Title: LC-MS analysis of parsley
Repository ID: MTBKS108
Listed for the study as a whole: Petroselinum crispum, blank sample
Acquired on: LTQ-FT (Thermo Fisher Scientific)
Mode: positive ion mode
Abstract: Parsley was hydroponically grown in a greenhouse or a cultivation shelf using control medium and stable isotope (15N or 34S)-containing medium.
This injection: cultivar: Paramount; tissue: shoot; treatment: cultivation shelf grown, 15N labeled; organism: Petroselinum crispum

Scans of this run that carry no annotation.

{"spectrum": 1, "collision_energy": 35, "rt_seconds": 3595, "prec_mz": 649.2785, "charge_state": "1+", "mz": [493.223,525.221,617.301,618.269], "intensity": [5,8,100,33]}

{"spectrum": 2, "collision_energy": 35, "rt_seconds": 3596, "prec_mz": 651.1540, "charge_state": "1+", "mz": [271.095,494.356,519.170,526.255,618.265,619.279], "intensity": [20,3,13,5,100,17]}

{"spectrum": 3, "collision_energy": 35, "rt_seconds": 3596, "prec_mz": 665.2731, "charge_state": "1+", "mz": [327.122,467.262,499.369,511.227,525.317,540.608,541.358,589.363,615.303,632.342,633.299,637.430,646.311,647.432], "intensity": [10,7,8,17,7,4,16,13,15,18,100,6,5,33]}

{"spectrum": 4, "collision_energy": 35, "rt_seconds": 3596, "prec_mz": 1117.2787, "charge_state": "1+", "mz": [665.341,791.414,806.585,918.664,936.917,941.352,954.773,960.361,993.487,1040.805,1042.524,1057.071,1098.575,1099.966], "intensity": [57,51,91,48,38,44,40,36,54,100,31,34,60,41]}

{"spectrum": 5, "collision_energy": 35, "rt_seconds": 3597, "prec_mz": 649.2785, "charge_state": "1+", "mz": [493.280,525.291,599.404,616.503,617.323], "intensity": [4,6,4,19,100]}

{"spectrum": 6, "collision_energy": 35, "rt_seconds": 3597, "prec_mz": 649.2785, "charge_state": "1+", "mz": [493.228,525.292,617.310,618.263], "intensity": [4,8,100,30]}

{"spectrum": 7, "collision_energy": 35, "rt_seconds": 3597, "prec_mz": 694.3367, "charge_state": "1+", "mz": [302.247,441.077,539.124,560.175,618.409,633.245,649.286,654.260,657.640,662.381,674.216,675.654,676.549,678.693], "intensity": [23,17,23,31,19,29,36,15,17,49,100,24,35,17]}

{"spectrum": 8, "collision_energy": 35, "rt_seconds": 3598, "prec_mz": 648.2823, "mz": [492.260,524.270,525.308,598.290,615.484,616.328], "intensity": [4,6,6,3,15,100]}

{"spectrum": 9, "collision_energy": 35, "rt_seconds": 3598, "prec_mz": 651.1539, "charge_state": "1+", "mz": [271.098,519.188,526.270,618.268,619.316], "intensity": [8,5,4,100,14]}

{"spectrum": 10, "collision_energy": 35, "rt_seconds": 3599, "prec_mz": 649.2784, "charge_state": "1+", "mz": [451.158,493.202,525.271,599.406,616.444,617.337], "intensity": [3,5,8,3,20,100]}

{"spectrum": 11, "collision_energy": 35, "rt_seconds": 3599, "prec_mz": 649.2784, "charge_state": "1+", "mz": [493.252,525.251,617.305,618.372], "intensity": [5,8,100,32]}

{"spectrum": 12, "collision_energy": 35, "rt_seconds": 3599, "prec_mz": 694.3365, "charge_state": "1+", "mz": [382.655,391.310,425.176,560.521,570.280,571.312,587.667,610.926,635.857,652.773,663.261,674.523,675.729,676.822], "intensity": [20,19,19,12,17,19,15,17,25,11,17,100,27,65]}

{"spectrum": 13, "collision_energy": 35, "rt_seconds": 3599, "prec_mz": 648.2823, "mz": [492.339,524.242,525.211,598.294,616.244], "intensity": [3,6,3,4,100]}

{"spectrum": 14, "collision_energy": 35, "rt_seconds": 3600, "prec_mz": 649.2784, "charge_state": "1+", "mz": [493.274,525.295,599.459,616.520,617.325], "intensity": [5,7,3,18,100]}

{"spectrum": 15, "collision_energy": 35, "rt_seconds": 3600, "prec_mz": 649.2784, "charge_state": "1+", "mz": [493.226,525.184,599.280,617.312,618.313], "intensity": [4,8,3,100,32]}

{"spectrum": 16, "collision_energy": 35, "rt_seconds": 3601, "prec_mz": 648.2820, "mz": [492.243,524.319,525.219,598.226,616.245], "intensity": [3,5,3,4,100]}

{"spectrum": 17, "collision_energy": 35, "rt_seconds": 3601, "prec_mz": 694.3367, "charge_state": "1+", "mz": [377.208,569.186,642.523,648.072,649.180,650.542,661.503,662.137,666.247,674.138,675.519,676.587,677.732,678.501], "intensity": [13,8,26,41,67,50,13,20,14,16,11,69,100,32]}

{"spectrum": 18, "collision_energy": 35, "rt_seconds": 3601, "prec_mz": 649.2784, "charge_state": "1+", "mz": [271.144,526.284,600.275,618.267,619.314], "intensity": [3,6,3,100,21]}

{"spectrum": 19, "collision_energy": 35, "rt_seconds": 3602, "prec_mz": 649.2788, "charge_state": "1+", "mz": [493.264,525.304,599.365,616.259,617.301], "intensity": [5,7,3,12,100]}

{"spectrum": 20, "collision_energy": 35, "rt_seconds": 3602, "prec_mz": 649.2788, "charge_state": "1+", "mz": [493.207,525.222,617.284,618.337], "intensity": [4,7,100,33]}

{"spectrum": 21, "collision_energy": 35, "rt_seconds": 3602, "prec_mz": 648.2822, "mz": [492.256,524.203,616.248], "intensity": [3,6,100]}

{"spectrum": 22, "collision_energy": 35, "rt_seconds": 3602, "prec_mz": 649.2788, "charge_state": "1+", "mz": [494.289,526.253,600.271,618.235,619.298], "intensity": [3,6,3,100,19]}

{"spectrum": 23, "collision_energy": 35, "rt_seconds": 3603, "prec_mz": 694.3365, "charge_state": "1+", "mz": [355.166,487.892,538.294,584.825,617.750,632.626,634.487,649.303,650.604,655.159,662.463,666.409,674.353,678.072], "intensity": [4,4,5,7,4,5,4,100,5,4,17,7,35,6]}

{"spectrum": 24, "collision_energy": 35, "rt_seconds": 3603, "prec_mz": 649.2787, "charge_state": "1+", "mz": [451.212,493.261,525.160,599.312,616.501,617.307], "intensity": [4,5,9,4,22,100]}

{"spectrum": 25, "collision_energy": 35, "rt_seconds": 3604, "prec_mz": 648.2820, "mz": [450.229,492.226,524.226,525.350,616.255], "intensity": [3,4,5,3,100]}

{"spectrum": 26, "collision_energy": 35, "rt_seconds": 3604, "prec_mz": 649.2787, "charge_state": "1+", "mz": [494.272,526.258,618.264,619.280], "intensity": [3,5,100,19]}

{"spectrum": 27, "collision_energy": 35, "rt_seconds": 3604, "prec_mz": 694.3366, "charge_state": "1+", "mz": [617.393,649.237,674.368,676.076], "intensity": [4,100,36,5]}

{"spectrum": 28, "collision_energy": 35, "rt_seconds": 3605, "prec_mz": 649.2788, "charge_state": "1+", "mz": [451.209,493.125,525.149,599.424,616.437,617.331], "intensity": [4,5,9,4,19,100]}

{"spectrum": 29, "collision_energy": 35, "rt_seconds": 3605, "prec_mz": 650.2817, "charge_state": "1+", "mz": [493.255,525.233,599.331,617.312,618.273], "intensity": [3,8,3,100,31]}

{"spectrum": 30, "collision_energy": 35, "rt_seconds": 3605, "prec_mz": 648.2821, "mz": [492.289,524.246,598.392,616.251], "intensity": [4,6,4,100]}

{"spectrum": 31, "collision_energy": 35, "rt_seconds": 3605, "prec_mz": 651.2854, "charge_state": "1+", "mz": [494.279,526.284,600.331,618.282,619.317], "intensity": [3,6,3,100,19]}

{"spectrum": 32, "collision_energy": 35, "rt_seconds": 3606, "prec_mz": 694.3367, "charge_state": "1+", "mz": [649.328,673.497,674.319,676.329], "intensity": [100,7,55,6]}

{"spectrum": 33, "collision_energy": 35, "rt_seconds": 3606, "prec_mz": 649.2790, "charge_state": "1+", "mz": [451.272,493.264,525.319,599.463,616.502,617.341], "intensity": [3,4,7,3,22,100]}

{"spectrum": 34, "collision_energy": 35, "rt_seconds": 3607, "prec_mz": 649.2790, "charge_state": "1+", "mz": [493.266,525.225,617.283,618.312], "intensity": [4,6,100,32]}

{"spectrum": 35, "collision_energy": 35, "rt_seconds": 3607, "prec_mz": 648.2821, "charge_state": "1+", "mz": [492.190,524.301,525.227,616.228], "intensity": [4,5,3,100]}

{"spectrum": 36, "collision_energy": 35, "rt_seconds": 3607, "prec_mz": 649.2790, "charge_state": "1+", "mz": [526.302,618.260,619.325], "intensity": [6,100,20]}

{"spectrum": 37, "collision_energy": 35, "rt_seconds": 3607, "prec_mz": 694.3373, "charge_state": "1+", "mz": [648.811,649.420,673.204,674.413,676.255], "intensity": [19,100,3,65,9]}

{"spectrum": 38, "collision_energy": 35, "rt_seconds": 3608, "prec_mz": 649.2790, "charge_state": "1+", "mz": [493.182,525.276,599.314,616.501,617.339], "intensity": [5,7,3,18,100]}

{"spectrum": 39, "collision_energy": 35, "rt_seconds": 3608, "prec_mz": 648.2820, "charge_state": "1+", "mz": [492.274,524.287,598.368,615.495,616.352], "intensity": [4,5,4,11,100]}

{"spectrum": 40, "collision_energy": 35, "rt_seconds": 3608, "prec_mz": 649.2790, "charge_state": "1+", "mz": [526.320,618.305,619.285], "intensity": [6,100,20]}

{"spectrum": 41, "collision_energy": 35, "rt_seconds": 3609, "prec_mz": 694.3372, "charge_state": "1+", "mz": [617.263,649.221,673.473,674.323,676.400], "intensity": [4,100,7,36,4]}

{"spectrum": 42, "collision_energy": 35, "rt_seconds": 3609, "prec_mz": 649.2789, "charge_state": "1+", "mz": [451.348,493.381,525.210,599.344,616.437,617.326], "intensity": [3,4,9,4,20,100]}

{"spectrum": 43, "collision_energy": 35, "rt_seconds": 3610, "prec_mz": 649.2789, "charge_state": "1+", "mz": [493.221,525.303,617.296,618.300], "intensity": [4,7,100,30]}

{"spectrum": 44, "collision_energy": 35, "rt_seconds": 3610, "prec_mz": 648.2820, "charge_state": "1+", "mz": [492.307,524.281,598.360,616.231], "intensity": [4,5,3,100]}

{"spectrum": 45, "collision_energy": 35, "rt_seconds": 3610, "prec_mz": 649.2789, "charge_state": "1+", "mz": [494.356,526.272,600.365,618.245,619.287], "intensity": [3,5,3,100,20]}

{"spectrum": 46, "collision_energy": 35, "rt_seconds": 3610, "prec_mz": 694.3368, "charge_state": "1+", "mz": [649.207,673.565,674.415,676.541], "intensity": [100,3,41,3]}

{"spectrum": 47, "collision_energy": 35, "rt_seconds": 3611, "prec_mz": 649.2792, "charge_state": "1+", "mz": [493.174,525.323,599.473,616.494,617.331], "intensity": [5,8,3,18,100]}

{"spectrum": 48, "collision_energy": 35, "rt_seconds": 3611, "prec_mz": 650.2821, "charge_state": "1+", "mz": [493.261,525.254,617.347,618.283], "intensity": [4,9,100,33]}

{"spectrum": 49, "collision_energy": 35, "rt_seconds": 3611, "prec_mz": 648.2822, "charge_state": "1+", "mz": [492.301,524.250,598.373,616.236], "intensity": [4,5,3,100]}

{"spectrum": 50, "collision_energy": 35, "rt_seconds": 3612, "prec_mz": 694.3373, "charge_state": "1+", "mz": [649.258,674.322,676.449], "intensity": [100,65,8]}

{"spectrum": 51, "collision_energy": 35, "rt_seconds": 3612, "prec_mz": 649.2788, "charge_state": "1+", "mz": [451.235,493.216,525.233,599.329,616.472,617.329], "intensity": [3,5,7,4,22,100]}

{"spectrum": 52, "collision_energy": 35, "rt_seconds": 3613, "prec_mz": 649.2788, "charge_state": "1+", "mz": [493.226,525.272,599.306,617.289,618.384], "intensity": [4,8,3,100,32]}

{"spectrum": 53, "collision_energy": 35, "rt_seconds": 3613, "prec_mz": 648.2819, "mz": [524.221,598.409,616.250], "intensity": [5,3,100]}

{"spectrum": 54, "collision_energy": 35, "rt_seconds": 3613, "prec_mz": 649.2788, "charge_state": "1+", "mz": [526.271,618.233,619.316], "intensity": [5,100,20]}

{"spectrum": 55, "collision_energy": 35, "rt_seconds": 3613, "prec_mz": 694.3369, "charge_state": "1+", "mz": [617.093,648.686,649.369,662.345,673.507,674.407,676.305,678.486], "intensity": [7,11,100,6,4,88,16,4]}

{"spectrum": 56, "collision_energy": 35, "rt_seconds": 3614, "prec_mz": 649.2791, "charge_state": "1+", "mz": [451.167,493.201,525.257,599.445,616.449,617.344], "intensity": [4,5,8,4,19,100]}

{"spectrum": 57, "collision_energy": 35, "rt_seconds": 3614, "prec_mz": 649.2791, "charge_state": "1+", "mz": [493.208,525.230,617.285,618.305], "intensity": [4,7,100,32]}

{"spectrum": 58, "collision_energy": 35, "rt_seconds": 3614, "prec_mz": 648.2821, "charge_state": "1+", "mz": [450.259,492.321,524.242,598.319,615.706,616.360], "intensity": [3,3,6,4,18,100]}

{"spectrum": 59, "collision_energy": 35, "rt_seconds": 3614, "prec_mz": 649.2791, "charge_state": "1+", "mz": [494.221,526.301,618.265,619.326], "intensity": [4,5,100,19]}

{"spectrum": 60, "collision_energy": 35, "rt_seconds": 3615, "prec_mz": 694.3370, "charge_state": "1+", "mz": [649.182,662.245,673.766,674.464,676.555], "intensity": [100,4,4,22,4]}

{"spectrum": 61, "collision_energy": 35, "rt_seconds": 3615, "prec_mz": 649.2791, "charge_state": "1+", "mz": [493.418,525.308,599.356,616.338,617.319], "intensity": [5,8,4,16,100]}

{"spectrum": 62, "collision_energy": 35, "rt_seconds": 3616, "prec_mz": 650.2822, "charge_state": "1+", "mz": [493.264,525.221,617.273,618.377], "intensity": [5,6,100,32]}

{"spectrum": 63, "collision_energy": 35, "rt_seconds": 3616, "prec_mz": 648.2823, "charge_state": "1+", "mz": [492.228,524.282,616.224], "intensity": [4,5,100]}

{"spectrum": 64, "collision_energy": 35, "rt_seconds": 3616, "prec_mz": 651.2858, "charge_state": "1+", "mz": [526.268,618.299,619.296], "intensity": [7,100,20]}

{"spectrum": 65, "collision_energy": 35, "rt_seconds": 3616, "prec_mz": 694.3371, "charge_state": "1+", "mz": [546.641,560.671,649.270,667.475,674.359,676.381], "intensity": [6,3,100,6,58,8]}

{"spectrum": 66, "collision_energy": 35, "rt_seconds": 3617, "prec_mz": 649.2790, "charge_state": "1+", "mz": [493.152,525.238,599.378,616.455,617.324], "intensity": [5,7,3,20,100]}

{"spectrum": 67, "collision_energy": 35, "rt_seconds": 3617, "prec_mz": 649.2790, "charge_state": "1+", "mz": [493.224,525.238,617.296,618.367], "intensity": [3,8,100,32]}

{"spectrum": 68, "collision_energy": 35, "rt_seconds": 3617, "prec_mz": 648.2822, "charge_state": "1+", "mz": [492.208,524.277,598.336,616.167], "intensity": [3,4,3,100]}

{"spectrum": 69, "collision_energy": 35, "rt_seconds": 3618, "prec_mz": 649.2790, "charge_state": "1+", "mz": [494.278,526.250,618.270,619.297], "intensity": [3,6,100,20]}

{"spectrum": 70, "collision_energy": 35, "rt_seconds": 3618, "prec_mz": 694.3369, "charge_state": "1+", "mz": [479.366,508.720,548.568,593.246,617.377,632.668,642.116,649.346,661.136,666.009,668.072,674.237,675.382,678.312], "intensity": [11,15,22,7,9,12,23,100,44,10,15,63,7,28]}

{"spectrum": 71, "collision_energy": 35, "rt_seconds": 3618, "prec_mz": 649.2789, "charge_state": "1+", "mz": [451.353,493.339,525.300,599.406,616.453,617.323], "intensity": [3,5,8,4,21,100]}

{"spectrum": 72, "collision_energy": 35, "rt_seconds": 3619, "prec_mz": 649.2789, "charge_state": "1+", "mz": [493.263,525.233,617.306,618.290], "intensity": [5,9,100,32]}

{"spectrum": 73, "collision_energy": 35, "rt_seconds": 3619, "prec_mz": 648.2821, "mz": [492.261,524.184,525.319,598.324,615.700,616.350], "intensity": [4,6,4,4,21,100]}

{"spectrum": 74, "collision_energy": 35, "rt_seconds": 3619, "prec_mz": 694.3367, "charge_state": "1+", "mz": [407.473,549.482,565.802,587.421,612.672,619.030,645.090,651.174,664.327,665.527,669.977,674.522,675.977,676.718], "intensity": [38,17,26,14,51,23,24,20,50,21,43,100,26,20]}

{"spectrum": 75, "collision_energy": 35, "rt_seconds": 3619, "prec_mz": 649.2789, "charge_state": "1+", "mz": [271.172,494.246,526.321,618.265,619.277], "intensity": [4,3,5,100,21]}

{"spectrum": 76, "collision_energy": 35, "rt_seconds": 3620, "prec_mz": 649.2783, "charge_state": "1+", "mz": [451.331,493.348,525.273,616.519,617.301], "intensity": [4,5,8,25,100]}

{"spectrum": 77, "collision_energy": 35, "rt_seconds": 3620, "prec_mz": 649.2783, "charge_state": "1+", "mz": [493.252,525.183,617.298,618.300], "intensity": [5,7,100,31]}

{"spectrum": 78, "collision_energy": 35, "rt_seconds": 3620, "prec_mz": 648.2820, "mz": [492.304,524.355,525.354,616.260], "intensity": [4,5,3,100]}

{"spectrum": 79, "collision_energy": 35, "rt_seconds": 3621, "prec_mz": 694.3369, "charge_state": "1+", "mz": [297.907,356.216,527.142,567.235,618.353,650.195,662.324,663.531,674.455,675.263,676.499,677.268,678.704,685.206], "intensity": [20,18,16,27,44,25,34,25,100,16,36,22,22,20]}

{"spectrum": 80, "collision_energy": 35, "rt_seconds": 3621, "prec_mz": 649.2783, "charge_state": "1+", "mz": [271.186,519.251,526.304,618.286,619.301], "intensity": [5,3,6,100,18]}

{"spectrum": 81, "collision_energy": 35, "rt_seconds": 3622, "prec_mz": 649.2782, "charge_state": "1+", "mz": [493.311,525.372,599.492,616.472,617.337], "intensity": [5,6,3,20,100]}

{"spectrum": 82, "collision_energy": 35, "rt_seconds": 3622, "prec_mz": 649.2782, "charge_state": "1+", "mz": [493.247,525.277,617.324,618.322], "intensity": [4,7,100,31]}

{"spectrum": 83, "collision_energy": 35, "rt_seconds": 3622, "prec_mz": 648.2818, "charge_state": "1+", "mz": [492.275,524.305,525.243,598.369,615.418,616.326], "intensity": [5,5,4,4,11,100]}

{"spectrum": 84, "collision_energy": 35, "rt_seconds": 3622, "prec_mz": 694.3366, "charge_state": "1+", "mz": [276.294,438.324,592.313,611.468,623.581,647.406,648.366,649.301,658.274,662.064,674.307,675.550,676.354,684.750], "intensity": [14,14,16,26,17,15,17,42,11,18,43,40,100,14]}

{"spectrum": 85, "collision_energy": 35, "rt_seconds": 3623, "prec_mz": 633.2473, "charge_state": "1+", "mz": [301.047,588.480,589.410,614.601,615.420], "intensity": [6,20,100,10,39]}

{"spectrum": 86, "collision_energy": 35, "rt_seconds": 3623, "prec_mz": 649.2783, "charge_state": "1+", "mz": [451.115,493.318,525.323,616.490,617.312], "intensity": [3,5,7,20,100]}

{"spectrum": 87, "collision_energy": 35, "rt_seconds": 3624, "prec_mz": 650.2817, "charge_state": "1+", "mz": [493.200,525.231,617.298,618.293], "intensity": [4,8,100,30]}

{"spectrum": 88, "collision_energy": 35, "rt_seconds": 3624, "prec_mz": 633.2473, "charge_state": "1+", "mz": [301.277,588.479,589.337,614.416,615.324], "intensity": [6,19,100,9,40]}

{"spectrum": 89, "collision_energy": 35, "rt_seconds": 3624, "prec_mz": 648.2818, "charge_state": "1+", "mz": [492.208,524.274,525.307,616.201], "intensity": [3,4,4,100]}

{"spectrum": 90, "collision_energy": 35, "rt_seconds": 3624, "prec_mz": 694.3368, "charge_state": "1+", "mz": [445.485,486.439,502.088,536.708,577.429,637.814,648.724,649.420,650.286,651.112,662.499,674.322,676.110,677.260], "intensity": [18,19,16,17,17,19,27,62,22,25,26,98,100,34]}

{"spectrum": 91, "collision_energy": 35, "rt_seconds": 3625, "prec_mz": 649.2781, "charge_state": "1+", "mz": [451.134,493.258,525.296,599.232,616.498,617.312], "intensity": [4,6,7,4,24,100]}
